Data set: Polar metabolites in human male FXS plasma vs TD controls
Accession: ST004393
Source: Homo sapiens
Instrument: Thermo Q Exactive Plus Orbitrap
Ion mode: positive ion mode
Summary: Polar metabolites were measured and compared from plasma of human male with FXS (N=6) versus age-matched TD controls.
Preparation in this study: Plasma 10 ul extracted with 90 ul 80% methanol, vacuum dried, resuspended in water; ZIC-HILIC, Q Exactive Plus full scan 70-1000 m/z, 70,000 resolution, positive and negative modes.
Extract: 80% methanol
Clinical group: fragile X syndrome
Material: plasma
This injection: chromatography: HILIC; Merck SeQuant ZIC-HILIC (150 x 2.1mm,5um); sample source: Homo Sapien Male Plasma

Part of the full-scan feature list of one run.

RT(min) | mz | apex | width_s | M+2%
0.85 | 178.086 | 3.5e4 | 17 | -
0.87 | 193.108 | 6.1e4 | 35 | -
0.87 | 270.108 | 5.2e4 | 30 | -
0.87 | 91.095 | 4.8e4 | 30 | -
0.87 | 206.092 | 4.8e4 | 25 | -
0.87 | 155.093 | 4.6e4 | 12 | -
0.87 | 438.378 | 4.4e4 | 12 | -
0.87 | 241.118 | 4.2e4 | 14 | -
0.87 | 208.133 | 3.9e4 | 39 | -
0.87 | 177.138 | 3.4e4 | 13 | -
0.89 | 150.091 | 5.1e4 | 13 | -
0.89 | 156.102 | 4.0e4 | 12 | -
0.92 | 130.164 | 8.0e4 | 32 | -
0.92 | 133.079 | 4.7e4 | 16 | -
0.92 | 121.076 | 4.6e4 | 69 | -
0.94 | 136.067 | 5.8e4 | 10 | -
0.94 | 332.331 | 5.0e4 | 19 | -
0.94 | 82.066 | 4.7e4 | 48 | -
0.94 | 128.090 | 3.9e4 | 14 | -
0.97 | 154.050 | 4.3e4 | 23 | -
0.97 | 161.128 | 3.9e4 | 9 | -
0.97 | 157.061 | 3.8e4 | 30 | -
0.97 | 230.102 | 3.5e4 | 20 | -
0.99 | 128.082 | 4.1e5 | 106 | -
0.99 | 157.170 | 9.2e4 | 48 | -
0.99 | 226.118 | 3.9e4 | 26 | -
1.01 | 222.148 | 5.4e4 | 45 | -
1.01 | 146.137 | 5.0e4 | 46 | -
1.01 | 195.076 | 4.8e4 | 46 | -
1.01 | 388.341 | 4.6e4 | 23 | -
1.01 | 168.149 | 4.5e4 | 32 | -
1.01 | 153.077 | 4.4e4 | 12 | -
1.01 | 87.044 | 4.1e4 | 16 | -
1.01 | 319.072 | 3.8e4 | 9 | -
1.04 | 200.092 | 4.8e4 | 67 | -
1.04 | 318.077 | 3.9e4 | 17 | -
1.04 | 214.983 | 3.6e4 | 10 | -
1.04 | 163.050 | 3.2e4 | 17 | -
1.06 | 193.002 | 6.3e4 | 56 | -
1.06 | 203.139 | 4.3e4 | 55 | -
1.06 | 191.092 | 3.7e4 | 25 | -
1.09 | 126.066 | 1.0e5 | 67 | -
1.09 | 223.165 | 6.8e4 | 61 | -
1.09 | 168.076 | 5.8e4 | 48 | -
1.09 | 227.139 | 4.9e4 | 45 | -
1.09 | 232.118 | 3.3e4 | 10 | -
1.11 | 98.072 | 4.3e5 | 107 | -
1.11 | 213.232 | 6.9e4 | 38 | -
1.11 | 212.103 | 5.7e4 | 14 | -
1.11 | 136.067 | 5.4e4 | 12 | -
1.11 | 233.092 | 5.4e4 | 59 | -
1.11 | 192.088 | 4.3e4 | 22 | -
1.11 | 224.139 | 4.1e4 | 41 | -
1.11 | 172.112 | 3.6e4 | 12 | -
1.14 | 127.087 | 4.5e5 | 33 | -
1.14 | 150.077 | 3.2e5 | 45 | -
1.14 | 91.055 | 3.0e5 | 35 | -
1.14 | 192.175 | 1.4e5 | 38 | -
1.14 | 118.082 | 1.1e5 | 23 | -
1.14 | 178.133 | 1.0e5 | 45 | -
1.14 | 151.097 | 9.4e4 | 42 | -
1.14 | 165.066 | 6.4e4 | 17 | -
1.14 | 164.118 | 5.1e4 | 25 | -
1.14 | 104.037 | 5.0e4 | 39 | -
1.14 | 154.072 | 4.2e4 | 25 | -
1.14 | 215.139 | 4.2e4 | 19 | -
1.14 | 142.105 | 4.1e4 | 61 | -
1.14 | 468.389 | 3.8e4 | 13 | -
1.16 | 178.129 | 8.6e4 | 27 | -
1.16 | 206.129 | 4.8e4 | 64 | -
1.16 | 153.077 | 3.7e4 | 12 | -
1.18 | 163.133 | 3.9e4 | 16 | -
1.18 | 133.079 | 3.8e4 | 6 | -
1.21 | 208.023 | 9.6e4 | 36 | -
1.21 | 160.901 | 6.3e4 | 51 | -
1.21 | 381.079 | 4.8e4 | 13 | -
1.21 | 150.091 | 4.4e4 | 39 | -
1.23 | 118.082 | 8.8e4 | 36 | -
1.23 | 365.105 | 5.4e4 | 14 | -
1.23 | 183.077 | 5.2e4 | 42 | -
1.23 | 140.107 | 4.1e4 | 13 | -
1.26 | 337.296 | 7.5e4 | 43 | -
1.26 | 136.067 | 6.1e4 | 26 | -
1.26 | 122.086 | 6.1e4 | 27 | -
1.26 | 222.148 | 5.7e4 | 32 | -
1.26 | 161.128 | 4.4e4 | 9 | -
1.26 | 176.082 | 3.9e4 | 17 | -
1.26 | 252.144 | 3.7e4 | 30 | -
1.26 | 133.101 | 2.9e4 | 10 | -
1.28 | 164.067 | 5.6e4 | 93 | -
1.28 | 205.108 | 5.0e4 | 12 | -
1.28 | 128.090 | 4.2e4 | 13 | -
1.28 | 284.197 | 3.4e4 | 9 | -
1.30 | 129.055 | 5.2e4 | 51 | -
1.30 | 203.081 | 4.9e4 | 36 | -
1.30 | 88.079 | 4.4e4 | 13 | -
1.33 | 175.098 | 5.9e4 | 88 | -
1.35 | 209.013 | 5.1e4 | 58 | -
1.35 | 184.144 | 4.1e4 | 22 | -
1.35 | 177.138 | 3.6e4 | 14 | -
1.35 | 241.118 | 3.5e4 | 10 | -
1.35 | 140.959 | 3.0e4 | 10 | -
1.38 | 163.075 | 4.0e4 | 13 | -
1.38 | 280.096 | 3.3e4 | 13 | -
1.40 | 91.095 | 4.1e4 | 23 | -
1.40 | 150.055 | 3.9e4 | 13 | -
1.42 | 135.092 | 5.1e4 | 80 | -
1.42 | 198.149 | 3.7e4 | 13 | -
1.45 | 127.087 | 4.5e5 | 9 | -
1.45 | 158.117 | 5.6e4 | 17 | -
1.45 | 138.091 | 5.1e4 | 20 | -
1.45 | 237.123 | 4.0e4 | 33 | -
1.45 | 214.983 | 3.6e4 | 17 | -
1.47 | 136.067 | 6.0e4 | 25 | -
1.47 | 206.067 | 4.9e4 | 49 | -
1.47 | 353.206 | 3.9e4 | 23 | -
1.47 | 206.092 | 3.4e4 | 9 | -
1.50 | 152.057 | 5.7e4 | 85 | -
1.50 | 127.039 | 5.5e4 | 23 | -
1.50 | 381.078 | 4.8e4 | 12 | -
1.50 | 147.080 | 3.9e4 | 36 | -
1.52 | 224.139 | 5.8e4 | 17 | -
1.52 | 144.927 | 5.4e4 | 95 | -
1.52 | 159.149 | 5.1e4 | 32 | -
1.52 | 165.077 | 4.4e4 | 12 | -
1.55 | 127.087 | 4.8e5 | 20 | -
1.55 | 206.154 | 3.4e5 | 53 | -
1.55 | 222.123 | 4.9e4 | 33 | -
1.57 | 310.114 | 6.1e4 | 30 | -
1.57 | 124.052 | 3.6e4 | 10 | -
1.57 | 103.123 | 3.5e4 | 13 | -
1.59 | 223.074 | 4.9e4 | 12 | -
1.59 | 239.248 | 4.6e4 | 74 | -
1.59 | 209.148 | 4.1e4 | 29 | -
1.59 | 164.118 | 4.0e4 | 23 | -
1.59 | 176.082 | 3.8e4 | 10 | -
1.59 | 382.876 | 3.7e4 | 9 | -
1.62 | 151.097 | 9.4e4 | 19 | -
1.62 | 154.050 | 5.6e4 | 14 | -
1.62 | 207.157 | 5.5e4 | 41 | -
1.62 | 278.903 | 5.2e4 | 25 | -
1.62 | 176.875 | 3.9e4 | 38 | -
1.62 | 220.108 | 3.8e4 | 19 | -
1.64 | 73.077 | 3.9e5 | 107 | -
1.64 | 339.311 | 1.2e5 | 39 | -
1.64 | 150.128 | 9.1e4 | 43 | -
1.64 | 178.114 | 9.1e4 | 23 | -
1.64 | 169.133 | 6.1e4 | 88 | -
1.64 | 178.098 | 5.7e4 | 16 | -
1.64 | 122.077 | 5.6e4 | 59 | -
1.64 | 339.373 | 5.4e4 | 77 | -
1.64 | 116.090 | 4.5e4 | 54 | -
1.64 | 147.076 | 3.0e4 | 14 | -
1.67 | 130.123 | 3.1e5 | 88 | -
1.67 | 118.082 | 9.2e4 | 33 | -
1.67 | 182.190 | 6.4e4 | 35 | -
1.67 | 179.119 | 5.4e4 | 46 | -
1.67 | 393.297 | 4.5e4 | 72 | -
1.67 | 168.149 | 4.3e4 | 12 | -
1.67 | 240.170 | 4.2e4 | 14 | -
1.67 | 132.077 | 4.0e4 | 14 | -
1.67 | 82.066 | 3.9e4 | 9 | -
1.67 | 219.087 | 3.8e4 | 9 | -
1.67 | 230.102 | 3.6e4 | 12 | -
1.69 | 208.133 | 5.8e4 | 43 | -
1.69 | 155.093 | 5.0e4 | 39 | -
1.69 | 182.165 | 4.8e4 | 77 | -
1.69 | 177.138 | 4.0e4 | 12 | -
1.71 | 150.077 | 2.9e5 | 27 | -
1.71 | 199.217 | 1.2e5 | 19 | -
1.71 | 225.131 | 1.0e5 | 59 | -
1.71 | 204.123 | 4.3e4 | 41 | -
1.74 | 211.180 | 1.3e5 | 33 | -
1.74 | 122.086 | 6.8e4 | 17 | -
1.76 | 204.138 | 1.2e5 | 52 | -
1.79 | 563.428 | 4.7e5 | 7 | -
1.79 | 615.459 | 4.1e5 | 6 | -
1.79 | 597.448 | 3.5e5 | 6 | -
1.79 | 620.524 | 2.7e5 | 7 | -
1.79 | 635.464 | 2.6e5 | 6 | -
1.79 | 520.355 | 2.4e5 | 6 | -
1.79 | 622.540 | 2.4e5 | 7 | -
1.79 | 600.467 | 1.5e5 | 16 | -
1.81 | 627.534 | 5.2e5 | 7 | -
1.81 | 475.297 | 5.2e5 | 10 | -
1.81 | 492.323 | 5.0e5 | 9 | -
1.81 | 594.508 | 4.6e5 | 7 | -
1.81 | 642.566 | 3.6e5 | 9 | -
1.81 | 640.550 | 3.1e5 | 11 | -
1.81 | 581.513 | 2.7e5 | 7 | -
1.81 | 533.456 | 2.6e5 | 9 | -
1.81 | 596.523 | 2.5e5 | 9 | -
1.81 | 586.504 | 2.0e5 | 11 | -
1.81 | 568.493 | 1.8e5 | 9 | -
1.81 | 261.221 | 1.5e5 | 13 | -
1.81 | 638.535 | 1.5e5 | 7 | -
1.83 | 591.461 | 5.2e5 | 11 | -
1.83 | 315.253 | 4.8e5 | 9 | -
1.83 | 405.372 | 4.8e5 | 11 | -
1.83 | 118.065 | 4.7e5 | 20 | -
